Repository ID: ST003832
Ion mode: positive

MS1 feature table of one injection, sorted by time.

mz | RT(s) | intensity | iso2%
190.071 | 503 | 8.9e4 | -
217.051 | 503 | 7.5e4 | -
476.087 | 503 | 7.0e4 | -
189.056 | 503 | 6.9e4 | -
438.102 | 503 | 6.4e4 | -
174.059 | 503 | 6.1e4 | -
230.066 | 503 | 4.8e4 | -
354.084 | 505 | 2.5e5 | -
245.113 | 505 | 2.4e5 | -
366.139 | 505 | 2.0e5 | -
333.092 | 505 | 2.0e5 | -
248.076 | 505 | 2.0e5 | -
194.117 | 505 | 1.9e5 | -
277.102 | 505 | 1.8e5 | -
235.092 | 505 | 1.8e5 | -
446.075 | 505 | 1.5e5 | -
244.081 | 505 | 1.4e5 | -
194.102 | 505 | 1.2e5 | -
455.046 | 505 | 1.0e5 | -
163.071 | 505 | 1.0e5 | -
364.123 | 505 | 8.2e4 | -
255.058 | 505 | 8.2e4 | -
260.076 | 505 | 8.1e4 | -
223.092 | 505 | 7.6e4 | -
287.087 | 505 | 7.5e4 | -
463.046 | 505 | 7.0e4 | -
354.066 | 505 | 6.9e4 | -
244.118 | 505 | 5.2e4 | -
359.001 | 505 | 4.7e4 | -
159.077 | 505 | 4.7e4 | -
495.139 | 506 | 3.4e5 | -
472.110 | 506 | 3.1e5 | -
200.017 | 506 | 2.2e5 | -
298.076 | 506 | 1.8e5 | -
349.087 | 506 | 1.5e5 | -
410.128 | 506 | 1.3e5 | -
332.075 | 506 | 1.2e5 | -
181.008 | 506 | 9.6e4 | -
233.113 | 506 | 9.1e4 | -
212.109 | 506 | 7.7e4 | -
